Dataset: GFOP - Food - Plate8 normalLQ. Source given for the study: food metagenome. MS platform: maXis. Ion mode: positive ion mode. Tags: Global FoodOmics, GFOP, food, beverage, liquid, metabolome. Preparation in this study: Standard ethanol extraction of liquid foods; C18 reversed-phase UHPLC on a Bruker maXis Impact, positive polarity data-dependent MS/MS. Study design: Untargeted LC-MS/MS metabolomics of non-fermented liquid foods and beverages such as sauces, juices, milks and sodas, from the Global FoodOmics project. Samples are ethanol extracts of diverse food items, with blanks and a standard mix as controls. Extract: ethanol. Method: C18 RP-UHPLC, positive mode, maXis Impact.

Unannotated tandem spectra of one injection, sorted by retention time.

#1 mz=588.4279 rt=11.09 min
(588.426, 100)
(585.480, 1)
(563.389, 1)

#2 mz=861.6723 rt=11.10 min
(861.673, 100)
(862.065, 1)

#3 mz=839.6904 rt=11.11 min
(299.297, 100)
(197.228, 46)
(357.340, 39)
(241.255, 28)
(103.077, 27)
(300.300, 23)
(127.149, 23)
(85.103, 19)
(141.165, 18)
(113.134, 14)
(117.092, 14)
(87.082, 12)
(99.118, 11)
(358.343, 11)
(111.118, 9)
(155.181, 9)
(175.134, 9)
(97.102, 7)

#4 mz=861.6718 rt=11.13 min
(861.673, 100)

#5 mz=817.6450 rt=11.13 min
(817.645, 100)

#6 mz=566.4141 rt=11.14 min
(566.413, 100)
(563.381, 1)
(564.650, 1)
(133.088, 1)
(89.061, 1)

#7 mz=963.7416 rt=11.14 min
(963.741, 100)

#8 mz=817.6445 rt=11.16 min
(817.644, 100)

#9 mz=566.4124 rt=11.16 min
(566.412, 100)
(563.380, 1)
(89.061, 1)

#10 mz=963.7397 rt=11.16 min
(963.740, 100)

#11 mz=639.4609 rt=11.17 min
(639.460, 100)
(621.423, 1)
(289.165, 1)
(271.209, 1)

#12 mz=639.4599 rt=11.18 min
(639.460, 100)
(621.422, 1)
(271.209, 1)
(289.164, 1)

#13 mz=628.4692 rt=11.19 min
(289.164, 100)
(413.292, 48)
(345.191, 43)
(427.308, 42)
(399.275, 34)
(89.061, 32)
(257.249, 25)
(177.114, 23)
(117.092, 21)
(285.282, 19)
(385.258, 19)
(501.379, 19)
(133.088, 19)
(403.233, 19)
(329.307, 18)
(541.414, 17)
(621.425, 17)
(371.243, 17)

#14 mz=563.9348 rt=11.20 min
(89.061, 100)
(505.339, 58)
(447.291, 54)
(177.114, 51)
(257.253, 50)
(285.279, 47)
(315.295, 41)
(131.108, 36)
(453.356, 32)
(117.093, 30)
(85.102, 25)
(97.103, 24)
(255.158, 24)

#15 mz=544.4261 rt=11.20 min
(89.061, 100)
(133.087, 80)
(117.092, 66)
(175.134, 58)
(177.114, 54)
(85.103, 48)
(147.103, 42)

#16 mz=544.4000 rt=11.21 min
(544.399, 100)
(89.060, 1)

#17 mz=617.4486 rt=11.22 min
(617.447, 100)
(615.486, 3)
(540.009, 2)
(558.024, 1)
(477.995, 1)
(133.087, 1)

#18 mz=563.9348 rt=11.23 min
(89.061, 100)
(505.338, 94)
(257.252, 70)
(315.292, 67)
(131.106, 56)
(529.409, 48)
(85.103, 46)
(506.338, 42)
(285.280, 41)
(255.158, 38)
(389.254, 38)
(289.164, 36)
(455.343, 36)
(169.198, 34)
(447.298, 34)
(441.322, 34)
(147.101, 33)
(175.137, 31)

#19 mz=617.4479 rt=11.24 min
(617.447, 100)
(615.485, 2)
(540.009, 1)
(89.061, 1)

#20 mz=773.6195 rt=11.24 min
(773.619, 100)

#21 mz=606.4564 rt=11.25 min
(329.309, 100)
(117.093, 89)
(301.275, 86)
(169.197, 83)
(197.228, 77)
(85.103, 76)
(89.062, 75)
(497.389, 64)
(241.254, 63)
(133.088, 62)
(361.223, 51)
(113.134, 50)
(515.399, 49)
(285.279, 47)
(573.437, 46)
(255.160, 45)
(213.224, 44)
(555.431, 43)

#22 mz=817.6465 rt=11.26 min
(817.647, 100)
(818.029, 1)

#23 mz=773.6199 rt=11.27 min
(773.620, 100)

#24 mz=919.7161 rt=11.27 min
(919.716, 100)

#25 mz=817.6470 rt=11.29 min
(817.647, 100)
(818.029, 1)

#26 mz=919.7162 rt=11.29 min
(919.716, 100)

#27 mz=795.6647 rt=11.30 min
(313.313, 100)
(255.270, 79)
(197.228, 76)
(117.092, 75)
(85.103, 65)
(127.149, 46)
(141.165, 42)
(113.134, 27)
(155.182, 25)
(99.119, 24)
(175.134, 23)
(71.087, 22)
(314.316, 22)
(256.275, 14)
(233.177, 12)
(371.357, 12)
(198.232, 10)
(125.133, 9)

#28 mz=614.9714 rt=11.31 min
(563.380, 100)
(85.103, 70)
(329.312, 65)
(133.087, 56)
(285.280, 50)
(71.087, 46)
(169.198, 45)
(117.088, 45)
(249.196, 43)
(241.256, 42)
(505.346, 42)
(89.060, 41)
(177.112, 41)
(301.278, 40)
(197.230, 36)
(330.317, 33)
(333.190, 33)
(497.394, 32)

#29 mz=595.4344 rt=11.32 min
(595.435, 100)
(592.683, 1)
(593.686, 1)
(89.061, 1)
(563.381, 1)
(133.088, 1)

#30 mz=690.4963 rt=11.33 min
(690.496, 100)
(333.192, 2)
(687.543, 2)
(688.549, 1)
(289.164, 1)
(293.222, 1)
(89.060, 1)
(679.470, 1)
(457.316, 1)
(621.423, 1)
(389.220, 1)
(443.304, 1)

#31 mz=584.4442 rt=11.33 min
(285.282, 100)
(453.358, 89)
(89.061, 83)
(177.113, 59)
(85.103, 58)
(511.403, 48)
(529.414, 47)
(117.092, 47)
(317.195, 39)
(454.363, 37)
(373.224, 36)
(197.226, 35)
(131.106, 34)
(241.257, 32)
(375.242, 31)
(569.442, 31)
(431.268, 27)
(133.085, 26)

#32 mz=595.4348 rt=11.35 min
(595.434, 100)
(592.683, 1)
(563.382, 1)

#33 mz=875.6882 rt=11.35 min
(875.688, 100)
(817.648, 1)

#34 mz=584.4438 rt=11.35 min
(285.282, 100)
(89.061, 78)
(453.363, 64)
(177.114, 64)
(511.400, 39)
(85.103, 34)
(373.224, 34)
(131.108, 32)
(317.198, 30)
(127.150, 29)
(431.267, 27)
(255.159, 26)
(455.341, 26)
(563.376, 26)
(197.228, 25)
(529.414, 25)
(315.290, 25)
(569.445, 24)

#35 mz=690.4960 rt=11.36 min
(690.496, 100)
(687.551, 2)
(333.191, 2)
(688.551, 1)
(679.470, 1)
(389.218, 1)
(89.061, 1)

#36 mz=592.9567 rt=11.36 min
(285.281, 100)
(89.061, 69)
(177.115, 60)
(563.382, 59)
(453.356, 50)
(286.288, 35)
(85.103, 34)
(131.108, 27)
(505.334, 26)
(564.387, 26)
(133.087, 24)
(447.295, 21)
(373.336, 20)
(197.227, 20)
(331.212, 19)
(257.250, 19)
(117.092, 18)
(529.412, 18)

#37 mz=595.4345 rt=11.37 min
(595.434, 100)
(592.682, 1)

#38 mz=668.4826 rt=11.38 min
(668.482, 100)
(271.211, 1)
(289.165, 1)
(177.115, 1)

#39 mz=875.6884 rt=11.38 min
(875.688, 100)

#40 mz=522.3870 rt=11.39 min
(522.386, 100)
(505.338, 1)
(89.061, 1)

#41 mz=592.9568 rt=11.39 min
(563.382, 100)
(285.282, 85)
(89.062, 65)
(505.342, 48)
(453.359, 44)
(177.112, 40)
(315.291, 36)
(529.414, 35)
(257.249, 33)
(131.107, 31)
(564.389, 30)
(85.103, 27)
(511.404, 27)
(286.286, 25)
(117.093, 25)
(197.227, 25)

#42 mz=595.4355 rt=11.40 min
(595.436, 100)
(592.683, 1)
(563.384, 1)

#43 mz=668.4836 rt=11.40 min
(668.483, 100)
(289.165, 1)
(271.210, 1)

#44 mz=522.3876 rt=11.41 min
(522.387, 100)
(505.338, 1)

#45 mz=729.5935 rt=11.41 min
(729.594, 100)
(726.498, 1)

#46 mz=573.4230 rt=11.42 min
(573.422, 100)
(571.460, 1)
(563.384, 1)

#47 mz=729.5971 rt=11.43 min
(729.598, 100)

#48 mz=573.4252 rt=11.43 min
(573.425, 100)
(563.387, 1)
(571.464, 1)

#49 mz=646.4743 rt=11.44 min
(646.473, 100)
(643.526, 1)

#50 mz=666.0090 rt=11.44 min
(289.167, 100)
(271.212, 92)
(345.194, 55)
(621.429, 51)
(177.114, 48)
(117.094, 41)
(427.311, 41)
(399.280, 40)
(89.060, 36)
(663.128, 36)
(329.311, 35)
(413.292, 35)
(271.715, 33)
(257.251, 33)
(285.283, 31)
(385.267, 30)
(663.472, 29)
(133.088, 29)

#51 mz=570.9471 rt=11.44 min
(563.386, 100)
(329.311, 50)
(197.228, 44)
(564.388, 34)
(505.344, 31)
(85.103, 27)
(241.259, 22)
(175.133, 21)
(89.061, 21)
(447.299, 20)
(285.284, 20)
(117.093, 19)
(331.216, 18)
(389.258, 18)
(273.173, 16)
(387.242, 15)
(191.131, 14)
(141.167, 14)

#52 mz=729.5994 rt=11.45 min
(729.599, 100)

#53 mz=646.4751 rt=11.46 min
(646.475, 100)
(643.526, 1)

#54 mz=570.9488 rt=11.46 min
(563.386, 100)
(329.313, 40)
(197.230, 34)
(85.103, 31)
(389.260, 26)
(505.348, 26)
(564.392, 24)
(241.257, 21)
(133.085, 20)
(331.217, 18)
(117.093, 18)
(141.168, 18)
(447.305, 17)
(113.136, 15)
(127.151, 14)
(175.137, 14)
(89.062, 14)
(387.356, 13)

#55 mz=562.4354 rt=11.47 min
(329.311, 100)
(197.230, 99)
(331.215, 60)
(89.062, 59)
(387.239, 58)
(559.436, 53)
(127.151, 49)
(133.090, 48)
(389.261, 46)
(85.104, 45)
(117.094, 44)
(525.428, 44)
(445.281, 43)
(141.166, 42)
(543.432, 37)
(455.339, 34)
(503.330, 33)
(485.393, 33)

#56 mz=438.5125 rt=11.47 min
(438.512, 100)
(270.319, 3)
(214.257, 2)
(242.288, 2)
(271.328, 1)

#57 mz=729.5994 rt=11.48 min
(729.600, 100)

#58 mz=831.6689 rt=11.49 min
(831.670, 100)

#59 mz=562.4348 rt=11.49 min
(197.232, 100)
(329.310, 98)
(387.243, 83)
(559.436, 71)
(445.283, 64)
(141.166, 60)
(133.089, 59)
(467.383, 57)
(127.149, 54)
(89.062, 50)
(525.420, 48)
(241.257, 46)
(543.434, 43)
(85.103, 43)
(331.212, 40)
(71.088, 36)
(389.258, 35)
(113.134, 33)

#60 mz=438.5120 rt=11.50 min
(438.512, 100)
(242.288, 3)
(270.320, 2)
(214.257, 2)

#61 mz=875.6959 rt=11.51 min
(875.696, 100)

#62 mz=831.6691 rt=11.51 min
(831.669, 100)

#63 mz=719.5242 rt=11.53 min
(719.522, 100)
(717.561, 7)
(333.196, 2)
(225.261, 1)
(341.346, 1)
(85.103, 1)
(283.305, 1)
(117.092, 1)
(289.164, 1)
(235.186, 1)
(175.136, 1)
(389.219, 1)
(141.164, 1)
(679.468, 1)
(99.119, 1)
(111.119, 1)
(293.227, 1)

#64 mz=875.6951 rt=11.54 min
(875.696, 100)

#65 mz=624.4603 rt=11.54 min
(624.460, 100)
(622.040, 49)
(540.015, 5)
(477.999, 2)
(558.022, 2)
(475.997, 1)
(393.978, 1)

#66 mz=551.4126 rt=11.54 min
(551.412, 100)
(550.639, 9)
(551.644, 4)

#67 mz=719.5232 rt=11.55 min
(719.523, 100)
(717.561, 8)
(333.190, 2)
(293.229, 1)
(289.168, 1)
(264.203, 1)
(85.104, 1)
(447.302, 1)
(133.088, 1)

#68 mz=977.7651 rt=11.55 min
(977.765, 100)

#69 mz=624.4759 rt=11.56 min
(624.476, 100)
(622.055, 20)
(540.029, 2)
(478.011, 1)
(621.446, 1)
(558.041, 1)
(285.290, 1)
(476.013, 1)

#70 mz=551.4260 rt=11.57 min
(551.426, 100)
(550.652, 5)
(551.656, 2)
(551.781, 1)

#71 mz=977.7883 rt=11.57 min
(977.790, 100)
(299.305, 1)

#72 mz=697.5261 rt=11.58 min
(697.527, 100)
(271.219, 1)
(177.120, 1)
(133.092, 1)
(257.257, 1)
(327.214, 1)
(89.064, 1)
(624.475, 1)
(289.173, 1)

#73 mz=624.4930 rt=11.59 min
(624.493, 100)
(622.072, 11)
(540.045, 1)
(621.461, 1)

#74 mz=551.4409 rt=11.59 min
(551.441, 100)
(550.666, 3)
(551.669, 1)
